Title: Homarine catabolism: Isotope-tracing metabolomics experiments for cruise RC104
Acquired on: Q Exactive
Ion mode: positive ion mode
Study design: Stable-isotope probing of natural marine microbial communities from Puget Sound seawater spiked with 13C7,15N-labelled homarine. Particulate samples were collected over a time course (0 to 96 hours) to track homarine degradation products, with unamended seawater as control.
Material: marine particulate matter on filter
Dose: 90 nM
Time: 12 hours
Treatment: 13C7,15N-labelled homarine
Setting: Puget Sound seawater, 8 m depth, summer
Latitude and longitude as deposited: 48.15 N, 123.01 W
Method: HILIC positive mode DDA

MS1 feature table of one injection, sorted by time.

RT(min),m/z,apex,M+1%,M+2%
4.91,235.080,1.2e4,-,-
4.91,183.160,8.1e3,-,-
4.91,228.207,7.3e3,-,-
4.91,353.352,6.6e3,-,-
4.93,269.101,6.6e4,-,-
4.93,226.129,3.0e4,-,-
4.93,271.108,1.8e4,-,-
4.93,272.111,1.2e4,-,-
4.93,158.096,8.2e3,-,-
4.93,184.986,7.9e3,-,-
4.93,171.138,7.8e3,-,-
4.93,188.958,7.3e3,-,-
4.95,176.035,2.3e4,-,-
4.95,321.165,9.9e3,-,-
4.98,272.105,1.2e4,-,-
4.98,120.102,9.9e3,-,-
4.98,335.028,7.0e3,-,-
5.00,199.111,2.7e4,-,-
5.00,112.087,2.2e4,-,-
5.00,174.185,9.0e3,-,-
5.02,270.104,2.9e4,-,-
5.02,273.108,9.2e3,-,-
5.02,171.076,8.0e3,-,-
5.05,276.108,2.1e4,-,-
5.05,198.017,8.6e3,-,-
5.05,289.108,8.3e3,-,-
5.07,271.101,1.8e4,-,-
5.07,215.139,7.4e3,-,-
5.07,126.091,6.6e3,-,-
5.10,215.089,1.3e4,-,-
5.10,143.154,7.6e3,-,-
5.10,121.089,6.7e3,-,-
5.12,213.139,7.1e3,-,-
5.12,156.049,7.0e3,-,-
5.12,163.933,7.0e3,-,-
5.15,140.056,2.8e4,-,-
5.15,119.035,2.5e4,-,-
5.15,129.102,1.8e4,-,-
5.15,141.072,8.5e3,-,-
5.15,213.094,7.4e3,-,-
5.15,170.081,7.2e3,-,-
5.15,184.920,7.0e3,-,-
5.17,141.060,2.1e4,-,-
5.19,139.053,2.2e4,-,-
5.19,347.149,9.6e3,-,-
5.19,158.044,6.6e3,-,-
5.22,146.064,2.9e4,-,-
5.22,140.069,2.0e4,-,-
5.22,219.134,1.9e4,-,-
5.22,145.060,8.5e3,-,-
5.24,140.063,6.0e4,-,-
5.24,141.066,2.4e4,-,-
5.24,420.332,7.9e3,-,-
5.26,190.102,5.5e4,-,-
5.26,160.062,8.9e3,-,-
5.26,202.922,6.8e3,-,-
5.26,187.126,6.7e3,-,-
5.29,198.080,2.4e4,-,-
5.29,217.107,7.9e3,-,-
5.29,349.144,7.5e3,-,-
5.29,181.170,7.2e3,-,-
5.31,189.098,1.6e4,-,-
5.31,400.887,1.1e4,-,-
5.31,258.170,9.0e3,-,-
5.31,165.139,9.0e3,-,-
5.31,189.105,8.8e3,-,-
5.31,213.094,8.5e3,-,-
5.31,316.188,7.2e3,-,-
5.34,231.084,2.0e4,-,-
5.36,181.163,7.5e3,-,-
5.46,104.107,9.3e3,-,-
5.50,129.066,8.0e3,-,-
5.50,344.299,7.9e3,-,-
5.53,116.107,1.9e4,-,-
5.53,171.138,7.9e3,-,-
5.53,125.090,6.9e3,-,-
5.53,302.305,6.7e3,-,-
5.55,247.884,7.4e3,-,-
5.57,114.066,4.8e4,-,-
5.57,149.117,6.6e3,-,-
5.60,156.138,7.1e3,-,-
5.62,83.066,1.0e4,-,-
5.62,262.165,8.3e3,-,-
5.62,196.080,7.3e3,-,-
5.62,240.232,7.1e3,-,-
5.65,123.941,4.0e4,-,-
5.65,216.020,2.9e4,-,-
5.65,239.096,1.2e4,-,-
5.65,409.051,9.4e3,-,-
5.65,517.105,9.2e3,-,-
5.65,111.039,8.4e3,-,-
5.67,262.172,1.7e4,-,-
5.67,427.389,9.8e3,-,-
5.67,240.171,9.5e3,-,-
5.67,165.068,9.1e3,-,-
5.67,242.158,8.1e3,-,-
5.67,385.362,7.0e3,-,-
5.69,154.119,4.0e4,-,-
5.69,385.975,1.3e4,-,-
5.69,392.287,9.9e3,-,-
5.69,602.082,9.1e3,-,-
5.69,278.211,8.5e3,-,-
5.69,306.181,8.3e3,-,-
5.69,262.144,8.3e3,-,-
5.69,198.113,7.7e3,-,-
5.69,190.957,7.5e3,-,-
5.69,176.107,7.0e3,-,-
5.69,215.139,6.8e3,-,-
5.69,163.075,6.6e3,-,-
5.71,82.049,7.2e3,-,-
5.71,146.117,7.0e3,-,-
5.73,272.258,8.0e3,-,-
5.73,83.047,7.5e3,-,-
5.73,180.109,7.2e3,-,-
5.76,84.058,4.5e4,-,-
5.76,225.029,1.6e4,-,-
5.76,128.082,1.0e4,-,-
5.76,278.203,9.9e3,-,-
5.76,302.305,9.1e3,-,-
5.76,229.191,8.1e3,-,-
5.76,226.107,7.2e3,-,-
5.76,432.127,7.0e3,-,-
5.78,256.165,1.8e4,-,-
5.78,316.972,1.2e4,-,-
5.78,172.152,1.2e4,-,-
5.78,215.089,1.1e4,-,-
5.78,399.358,8.8e3,-,-
5.78,330.264,8.7e3,-,-
5.78,296.046,7.5e3,-,-
5.80,380.191,1.4e4,-,-
5.80,409.226,1.1e4,-,-
5.80,209.052,7.6e3,-,-
5.80,103.956,6.8e3,-,-
5.83,520.355,5.5e4,-,-
5.83,60.058,1.7e4,-,-
5.83,146.168,1.3e4,-,-
5.83,191.111,1.2e4,-,-
5.83,196.083,1.1e4,-,-
5.83,213.095,1.0e4,-,-
5.83,142.086,1.0e4,-,-
5.83,170.154,7.1e3,-,-
5.85,139.052,6.4e4,-,-
5.85,131.043,3.5e4,-,-
5.85,300.998,3.0e4,-,-
5.85,160.097,2.4e4,-,-
5.85,116.127,1.3e4,-,-
5.85,166.050,1.3e4,-,-
5.85,87.056,1.1e4,-,-
5.85,179.035,1.1e4,-,-
5.85,378.873,9.3e3,-,-
5.85,258.279,9.0e3,-,-
5.85,217.159,7.2e3,-,-
5.87,371.327,1.8e4,-,-
5.87,329.280,1.7e4,-,-
5.87,94.053,1.2e4,-,-
5.87,264.159,7.8e3,-,-
5.87,79.042,7.2e3,-,-
5.89,176.035,3.0e4,-,-
5.89,146.107,2.4e4,-,-
5.89,117.066,1.4e4,-,-
5.89,184.003,9.5e3,-,-
5.89,212.074,8.2e3,-,-
5.89,190.050,7.8e3,-,-
5.89,206.190,7.4e3,-,-
5.91,355.368,1.6e4,-,-
5.91,228.232,1.5e4,-,-
5.91,197.128,1.3e4,-,-
5.91,148.133,1.2e4,-,-
5.91,324.217,1.2e4,-,-
5.91,252.144,1.0e4,-,-
5.91,179.064,9.9e3,-,-
5.91,400.244,9.4e3,-,-
5.93,492.324,2.9e4,39,-
5.93,138.474,2.4e4,-,-
5.93,126.066,1.9e4,-,-
5.93,260.151,1.9e4,-,-
5.93,536.165,1.7e4,-,-
5.93,244.263,1.5e4,-,-
5.93,358.233,1.4e4,-,-
5.93,288.289,1.3e4,-,-
5.93,68.050,1.2e4,-,-
5.93,450.184,1.1e4,-,-
5.93,124.103,8.1e3,-,-
5.93,97.065,7.7e3,-,-
5.96,293.896,2.0e4,-,-
5.96,165.139,1.8e4,-,-
5.96,404.032,1.8e4,-,-
5.96,428.275,1.8e4,-,-
5.96,193.134,1.7e4,-,-
5.98,65.027,1.5e4,-,-
5.98,708.511,1.4e4,-,-
6.00,142.068,5.8e4,-,-
6.00,146.044,2.8e4,-,-
6.00,60.045,2.6e4,-,-
6.00,73.077,1.7e4,-,-
6.00,176.143,1.4e4,-,-
6.00,216.096,1.4e4,-,-
6.00,136.021,1.4e4,-,-
6.00,124.077,1.3e4,-,-
6.00,153.051,1.3e4,-,-
